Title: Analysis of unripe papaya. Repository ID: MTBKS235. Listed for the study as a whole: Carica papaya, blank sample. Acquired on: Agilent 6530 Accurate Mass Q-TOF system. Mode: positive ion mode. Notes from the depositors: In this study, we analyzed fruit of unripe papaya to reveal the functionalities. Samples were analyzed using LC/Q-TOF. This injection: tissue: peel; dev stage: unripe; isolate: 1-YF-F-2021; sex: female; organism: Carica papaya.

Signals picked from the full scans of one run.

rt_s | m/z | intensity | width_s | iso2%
212 | 126.967 | 1.5e3 | 12 | -
212 | 159.969 | 2.0e3 | 7 | -
212 | 175.016 | 1.5e3 | 6 | -
212 | 117.937 | 1.5e3 | 3 | -
213 | 186.959 | 2.3e3 | 3 | -
213 | 77.502 | 1.5e3 | 52 | -
213 | 143.960 | 1.2e3 | 19 | -
215 | 176.026 | 1.6e3 | 12 | -
215 | 172.974 | 1.9e3 | 4 | -
215 | 142.965 | 1.7e3 | 2 | -
216 | 203.139 | 1.4e3 | 7 | -
216 | 193.930 | 1.4e3 | 11 | -
217 | 129.969 | 1.3e3 | 18 | -
219 | 156.970 | 1.5e3 | 11 | -
220 | 149.043 | 1.4e3 | 15 | -
220 | 100.936 | 1.2e3 | 3 | -
221 | 176.026 | 1.4e3 | 14 | -
221 | 129.969 | 1.4e3 | 9 | -
221 | 116.980 | 1.2e3 | 3 | -
222 | 99.927 | 1.5e3 | 31 | -
223 | 189.121 | 1.3e3 | 6 | -
225 | 98.982 | 2.6e3 | 7 | -
225 | 122.053 | 2.7e3 | 22 | -
225 | 193.929 | 1.2e3 | 12 | -
225 | 130.006 | 1.3e3 | 19 | -
226 | 100.935 | 1.4e3 | 6 | -
227 | 124.962 | 1.4e3 | 6 | -
228 | 98.012 | 1.3e3 | 3 | -
228 | 146.081 | 1.7e3 | 5 | -
229 | 159.968 | 1.6e3 | 25 | -
229 | 175.017 | 1.5e3 | 17 | -
230 | 116.978 | 1.6e3 | 15 | -
230 | 249.996 | 1.8e3 | 19 | -
230 | 154.967 | 1.3e3 | 7 | -
232 | 129.970 | 1.5e3 | 6 | -
233 | 100.933 | 1.5e3 | 4 | -
233 | 99.968 | 1.2e3 | 20 | -
234 | 142.963 | 2.4e3 | 59 | -
234 | 89.940 | 1.6e3 | 76 | -
234 | 137.964 | 1.2e3 | 9 | -
235 | 261.144 | 1.5e3 | 7 | -
235 | 156.971 | 1.4e3 | 10 | -
235 | 98.982 | 2.6e3 | 33 | -
235 | 694.140 | 1.2e3 | 22 | -
235 | 130.006 | 1.3e3 | 14 | -
236 | 186.957 | 2.0e3 | 2 | -
236 | 172.975 | 1.8e3 | 16 | -
238 | 186.962 | 1.8e3 | 5 | -
238 | 124.963 | 1.3e3 | 51 | -
238 | 154.967 | 1.6e3 | 13 | -
241 | 143.960 | 1.4e3 | 8 | -
241 | 156.970 | 1.5e3 | 4 | -
241 | 100.937 | 1.4e3 | 4 | -
243 | 116.978 | 1.7e3 | 13 | -
244 | 186.959 | 2.4e3 | 9 | -
244 | 100.932 | 1.8e3 | 3 | -
245 | 98.979 | 2.1e3 | 2 | -
245 | 191.956 | 1.4e3 | 13 | -
245 | 112.956 | 2.4e3 | 2 | -
246 | 126.968 | 1.2e3 | 3 | -
246 | 126.964 | 1.3e3 | 4 | -
247 | 156.972 | 1.3e3 | 7 | -
247 | 249.994 | 1.7e3 | 5 | -
247 | 159.968 | 1.6e3 | 18 | -
247 | 143.960 | 1.4e3 | 15 | -
247 | 137.964 | 1.4e3 | 19 | -
247 | 200.000 | 2.0e3 | 9 | -
247 | 959.964 | 2.0e3 | 22 | -
248 | 102.013 | 1.6e3 | 13 | -
249 | 172.972 | 1.6e3 | 1 | -
249 | 130.007 | 1.2e3 | 10 | -
250 | 176.932 | 1.8e3 | 2 | -
251 | 175.017 | 1.6e3 | 34 | -
252 | 186.966 | 1.5e3 | 3 | -
252 | 172.974 | 1.9e3 | 19 | -
252 | 140.956 | 2.7e3 | 24 | -
252 | 191.952 | 1.3e3 | 5 | -
253 | 100.936 | 1.3e3 | 2 | -
253 | 186.958 | 1.9e3 | 3 | -
254 | 156.969 | 1.4e3 | 3 | -
254 | 142.966 | 1.5e3 | 2 | -
254 | 112.958 | 2.4e3 | 22 | -
254 | 139.965 | 1.7e3 | 24 | -
255 | 189.122 | 1.7e3 | 7 | -
255 | 154.966 | 1.4e3 | 12 | -
255 | 100.937 | 1.4e3 | 2 | -
256 | 114.982 | 2.0e3 | 23 | -
256 | 199.999 | 2.5e3 | 36 | -
257 | 159.967 | 1.6e3 | 6 | -
257 | 133.067 | 1.3e3 | 27 | -
257 | 116.978 | 1.7e3 | 9 | -
258 | 186.957 | 1.9e3 | 3 | -
258 | 156.970 | 1.4e3 | 11 | -
259 | 100.935 | 1.4e3 | 6 | -
260 | 140.955 | 2.4e3 | 6 | -
260 | 142.963 | 2.3e3 | 7 | -
262 | 126.967 | 1.3e3 | 2 | -
263 | 154.966 | 1.3e3 | 15 | -
264 | 130.006 | 1.2e3 | 19 | -
264 | 176.025 | 1.5e3 | 5 | -
264 | 191.955 | 1.5e3 | 15 | -
264 | 131.931 | 1.9e3 | 18 | -
264 | 140.954 | 2.1e3 | 3 | -
265 | 159.968 | 1.3e3 | 3 | -
265 | 98.980 | 2.3e3 | 11 | -
266 | 140.958 | 2.4e3 | 1 | -
266 | 694.138 | 1.2e3 | 2 | -
267 | 176.023 | 1.3e3 | 3 | -
267 | 109.944 | 1.4e3 | 16 | -
267 | 270.133 | 1.8e3 | 10 | -
267 | 116.980 | 1.5e3 | 5 | -
267 | 143.959 | 1.4e3 | 18 | -
267 | 71.930 | 1.3e3 | 7 | -
267 | 159.971 | 1.2e3 | 4 | -
268 | 172.972 | 1.8e3 | 3 | -
268 | 100.934 | 1.3e3 | 6 | -
269 | 186.958 | 1.9e3 | 5 | -
270 | 176.026 | 1.6e3 | 2 | -
270 | 100.939 | 1.5e3 | 4 | -
270 | 99.927 | 1.4e3 | 11 | -
271 | 116.980 | 1.6e3 | 3 | -
271 | 156.969 | 1.8e3 | 2 | -
271 | 159.967 | 1.6e3 | 4 | -
271 | 959.969 | 1.3e3 | 2 | -
273 | 142.963 | 2.4e3 | 20 | -
273 | 172.972 | 1.3e3 | 1 | -
273 | 112.958 | 2.3e3 | 22 | -
273 | 100.935 | 1.8e3 | 7 | -
273 | 159.970 | 1.3e3 | 1 | -
273 | 129.970 | 1.3e3 | 4 | -
273 | 172.976 | 1.7e3 | 4 | -
274 | 116.978 | 1.7e3 | 18 | -
274 | 176.027 | 1.4e3 | 4 | -
274 | 122.053 | 2.8e3 | 22 | -
274 | 140.955 | 2.6e3 | 11 | -
274 | 98.983 | 2.2e3 | 2 | -
275 | 186.961 | 2.1e3 | 8 | -
275 | 131.929 | 1.6e3 | 6 | -
276 | 172.973 | 2.2e3 | 12 | -
276 | 175.019 | 1.4e3 | 3 | -
277 | 98.978 | 1.7e3 | 2 | -
278 | 156.971 | 1.4e3 | 13 | -
278 | 191.956 | 1.3e3 | 7 | -
278 | 99.968 | 1.4e3 | 16 | -
278 | 133.066 | 1.3e3 | 3 | -
279 | 131.932 | 1.3e3 | 2 | -
279 | 249.995 | 2.2e3 | 42 | -
280 | 959.964 | 1.9e3 | 22 | -
280 | 114.981 | 1.7e3 | 2 | -
280 | 77.502 | 1.5e3 | 9 | -
281 | 143.961 | 1.2e3 | 2 | -
281 | 694.140 | 1.3e3 | 21 | -
282 | 139.966 | 1.7e3 | 7 | -
282 | 149.043 | 1.4e3 | 1 | -
284 | 156.968 | 1.3e3 | 4 | -
284 | 186.960 | 2.0e3 | 10 | -
286 | 140.956 | 2.3e3 | 5 | -
288 | 154.967 | 1.3e3 | 5 | -
288 | 143.960 | 1.5e3 | 9 | -
290 | 129.969 | 1.2e3 | 10 | -
291 | 139.966 | 1.8e3 | 11 | -
291 | 191.955 | 1.5e3 | 6 | -
293 | 156.970 | 1.2e3 | 8 | -
294 | 131.930 | 2.0e3 | 11 | -
294 | 142.964 | 1.8e3 | 1 | -
296 | 186.960 | 1.9e3 | 2 | -
296 | 182.984 | 2.7e3 | 2 | -
297 | 112.957 | 2.1e3 | 6 | -
299 | 156.968 | 1.7e3 | 6 | -
299 | 139.963 | 1.6e3 | 3 | -
299 | 99.927 | 1.5e3 | 24 | -
299 | 126.967 | 1.6e3 | 6 | -
299 | 124.962 | 1.3e3 | 9 | -
300 | 140.956 | 2.8e3 | 47 | -
300 | 186.958 | 2.3e3 | 6 | -
300 | 109.944 | 1.4e3 | 49 | -
301 | 149.044 | 1.4e3 | 11 | -
301 | 159.968 | 1.7e3 | 46 | -
301 | 175.017 | 1.6e3 | 26 | -
301 | 129.971 | 1.3e3 | 5 | -
302 | 959.964 | 2.1e3 | 21 | -
302 | 114.982 | 2.1e3 | 30 | -
302 | 249.998 | 1.6e3 | 3 | -
302 | 199.999 | 2.7e3 | 100 | -
302 | 143.959 | 1.4e3 | 7 | -
302 | 172.972 | 1.5e3 | 4 | -
302 | 111.984 | 2.0e3 | 65 | -
302 | 130.925 | 1.3e3 | 5 | -
304 | 98.981 | 2.1e3 | 8 | -
304 | 186.962 | 2.5e3 | 11 | -
305 | 131.930 | 1.6e3 | 7 | -
306 | 172.975 | 1.8e3 | 2 | -
306 | 133.068 | 1.2e3 | 16 | -
306 | 176.026 | 1.6e3 | 27 | -
307 | 154.967 | 1.3e3 | 20 | -
307 | 172.973 | 1.9e3 | 5 | -
308 | 176.024 | 1.3e3 | 2 | -
308 | 126.965 | 1.2e3 | 14 | -
309 | 98.982 | 2.0e3 | 3 | -
309 | 191.955 | 1.4e3 | 7 | -
